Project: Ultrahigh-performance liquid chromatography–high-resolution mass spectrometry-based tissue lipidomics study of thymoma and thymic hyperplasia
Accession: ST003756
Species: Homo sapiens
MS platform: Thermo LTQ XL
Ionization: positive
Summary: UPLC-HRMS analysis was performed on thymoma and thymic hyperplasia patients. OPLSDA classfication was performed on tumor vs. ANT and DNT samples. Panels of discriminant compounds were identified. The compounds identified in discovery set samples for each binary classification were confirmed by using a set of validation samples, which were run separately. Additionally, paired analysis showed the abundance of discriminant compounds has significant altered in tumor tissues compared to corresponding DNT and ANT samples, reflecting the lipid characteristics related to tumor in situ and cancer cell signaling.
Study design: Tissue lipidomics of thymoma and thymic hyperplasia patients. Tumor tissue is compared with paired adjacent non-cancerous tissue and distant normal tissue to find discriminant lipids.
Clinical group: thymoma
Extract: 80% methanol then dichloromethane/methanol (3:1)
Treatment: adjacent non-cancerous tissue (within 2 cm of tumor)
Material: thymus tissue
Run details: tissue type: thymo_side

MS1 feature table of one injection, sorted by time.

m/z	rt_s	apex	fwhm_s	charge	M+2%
797.623	547	1.2e4	10	1	-
760.733	547	8.4e3	7	-	-
811.766	547	6.8e3	10	-	-
784.585	547	6.5e3	23	-	-
618.009	547	5.9e3	14	-	-
810.295	547	5.8e3	16	-	-
761.568	548	5.2e4	8	-	-
811.645	548	3.7e4	10	-	-
761.543	548	2.2e4	6	-	-
786.641	548	2.2e4	7	-	-
811.553	548	2.0e4	5	-	-
196.858	548	2.0e4	7	-	-
787.631	548	1.6e4	9	1	-
932.618	548	1.4e4	16	-	-
762.629	548	9.5e3	6	-	-
702.541	548	7.3e3	12	-	-
760.764	549	9.6e3	6	-	-
796.619	550	2.0e4	17	-	-
810.729	550	1.1e4	7	1	-
811.517	550	8.1e3	9	-	-
761.676	550	7.4e3	5	-	-
760.500	551	1.7e4	8	-	-
761.657	551	1.0e4	6	-	-
933.623	551	9.2e3	11	-	-
759.573	551	5.4e3	19	-	-
961.750	552	7.2e3	18	-	-
608.522	553	2.2e4	15	1	-
750.542	554	5.4e3	10	-	-
812.542	555	1.2e4	28	-	-
932.714	555	6.2e3	15	1	-
787.654	555	5.2e3	8	-	-
809.651	556	4.5e4	15	-	-
196.860	556	1.3e4	13	-	-
460.268	556	5.1e3	10	-	-
947.770	557	1.5e4	14	-	-
782.604	557	1.4e4	13	1	-
862.628	557	9.3e3	15	-	-
636.556	557	8.2e3	11	-	-
986.761	557	7.7e3	23	1	-
958.730	557	6.8e3	16	1	-
810.684	557	6.4e3	4	-	-
550.553	557	6.3e3	12	1	-
637.557	557	5.9e3	10	-	-
114.110	557	5.0e3	17	-	-
100.111	558	1.4e4	11	-	-
566.549	558	1.3e4	16	1	-
709.513	558	1.3e4	17	1	-
811.646	558	1.2e4	7	-	-
734.606	558	6.9e3	8	-	-
990.793	558	5.6e3	13	-	-
906.602	558	5.5e3	16	1	-
145.169	559	4.0e4	14	-	-
130.158	559	9.4e3	18	-	-
974.798	559	7.0e3	25	1	-
964.777	559	6.4e3	16	-	-
963.766	559	6.1e3	11	-	-
544.455	559	5.6e3	22	-	-
708.510	561	2.5e4	19	-	-
324.216	561	1.0e4	13	-	-
134.986	561	4.9e3	18	-	-
988.777	562	9.4e3	16	1	-
863.631	562	5.6e3	17	-	-
746.568	563	8.3e3	16	-	-
437.343	563	5.7e3	14	-	-
786.516	564	3.0e4	15	-	-
794.938	564	5.4e3	10	-	-
814.619	565	2.8e4	18	1	-
786.690	565	2.6e4	12	-	-
196.858	565	1.7e4	18	-	-
196.777	565	1.0e4	5	-	-
786.959	565	5.5e3	21	-	-
786.496	566	2.8e4	14	1	12
786.413	566	9.7e3	7	-	-
786.889	566	7.7e3	8	3	-
786.205	566	5.9e3	4	-	-
582.590	566	5.0e3	10	-	-
787.556	567	2.3e4	10	-	-
787.525	567	2.2e4	8	-	-
788.569	567	1.6e4	8	-	-
874.571	567	1.3e4	10	1	-
787.769	567	1.2e4	10	-	-
787.445	567	1.2e4	8	3	-
693.524	567	1.2e4	13	-	-
1036.545	567	7.8e3	11	-	-
788.718	567	7.4e3	11	-	-
821.579	567	7.1e3	11	2	-
122.125	567	6.3e3	49	-	-
786.986	567	6.0e3	20	-	-
965.622	567	6.0e3	10	-	-
808.578	568	4.9e4	17	-	-
196.652	568	2.6e4	22	-	-
196.855	568	1.8e4	5	-	-
196.903	568	1.2e4	22	-	-
970.553	568	1.1e4	10	1	-
786.296	568	1.0e4	19	2	-
788.654	568	8.4e3	8	-	-
788.662	568	7.1e3	16	2	-
788.097	568	5.4e3	8	-	-
787.297	568	5.2e3	6	2	-
787.634	569	6.5e4	20	1	20
902.566	569	2.7e4	17	1	18
788.577	569	2.0e4	15	-	-
786.396	569	1.1e4	19	2	-
786.363	569	1.1e4	12	2	-
786.346	569	1.1e4	18	2	-
786.331	569	1.0e4	19	2	-
786.194	569	9.1e3	13	-	-
787.477	569	8.9e3	15	3	-
786.911	569	8.4e3	11	3	-
787.002	569	7.7e3	9	3	-
786.272	569	7.5e3	8	1	-
429.166	569	7.3e3	6	-	-
786.263	569	6.9e3	10	1	-
786.129	569	6.7e3	9	-	-
786.215	569	6.7e3	6	-	-
788.004	569	6.3e3	7	2	-
786.679	570	3.1e4	21	1	22
786.710	570	3.1e4	12	1	13
786.488	570	2.6e4	16	1	13
196.777	570	1.3e4	6	-	-
786.338	570	1.0e4	11	2	-
786.321	570	9.3e3	14	2	-
786.229	570	6.2e3	7	-	-
786.098	570	6.1e3	12	-	-
787.878	570	5.8e3	11	-	-
786.148	570	5.5e3	11	-	-
786.165	570	5.1e3	15	-	-
789.109	570	5.0e3	11	-	-
786.533	571	5.0e4	11	1	22
692.520	571	3.2e4	15	-	-
787.671	571	2.9e4	12	1	-
786.504	571	2.6e4	14	1	21
786.355	571	1.1e4	17	2	-
786.371	571	1.1e4	18	2	-
797.587	571	8.5e3	9	2	-
786.237	571	7.9e3	17	-	-
824.552	571	7.4e3	19	1	-
786.973	571	7.3e3	16	3	-
785.603	571	7.2e3	14	2	-
429.160	571	7.1e3	9	-	-
786.938	571	6.8e3	14	-	-
786.224	571	6.6e3	11	-	-
786.037	571	6.5e3	8	3	-
942.559	571	6.5e3	21	-	-
786.121	571	5.5e3	8	-	-
786.073	571	5.2e3	7	-	-
786.669	572	5.6e4	10	1	12
786.542	572	5.1e4	14	1	22
790.607	572	3.1e4	19	-	-
786.445	572	2.6e4	14	-	-
786.465	572	2.5e4	12	1	-
786.732	572	2.4e4	11	1	25
786.750	572	2.1e4	15	1	29
787.736	572	1.3e4	9	1	-
843.581	572	1.2e4	6	-	-
812.596	572	1.1e4	12	-	-
786.313	572	9.3e3	16	2	-
790.624	572	8.2e3	9	-	-
786.247	572	7.1e3	15	-	-
787.118	572	6.1e3	12	-	-
787.924	572	6.1e3	9	-	-
617.989	572	5.8e3	9	-	-
965.637	572	5.8e3	6	-	-
787.975	572	5.5e3	7	-	-
283.018	572	5.2e3	56	-	-
172.133	572	5.0e3	33	-	-
787.568	573	5.5e4	14	-	-
786.699	573	2.5e4	17	1	27
273.493	573	1.2e4	14	-	-
786.282	573	8.8e3	17	-	-
786.305	573	8.7e3	14	-	-
786.200	573	6.7e3	8	-	-
787.052	573	5.3e3	12	3	-
809.581	574	2.5e4	15	-	-
786.470	574	1.6e4	7	1	-
787.516	574	1.3e4	11	-	-
750.588	574	1.1e4	22	-	-
564.544	574	9.0e3	20	-	-
794.922	574	8.1e3	16	-	-
787.859	574	5.6e3	5	-	-
592.564	575	2.6e4	16	1	-
786.718	575	1.9e4	13	-	-
788.534	575	9.6e3	7	-	-
787.918	575	5.3e3	19	-	-
787.932	575	5.1e3	8	-	-
786.552	576	5.5e4	5	1	16
786.652	576	5.1e4	17	1	9
810.651	576	1.2e4	26	-	-
825.616	576	6.8e3	23	-	-
787.454	576	6.0e3	14	-	-
965.606	576	6.0e3	9	-	-
610.605	576	5.1e3	14	-	-
196.855	577	2.0e4	13	-	-
786.841	577	1.0e4	18	-	-
718.507	577	7.4e3	15	-	-
786.883	577	7.2e3	14	-	-
797.589	577	6.1e3	6	-	-
934.731	577	5.5e3	46	-	-
769.509	578	8.0e3	17	-	-
740.518	578	6.9e3	18	-	-
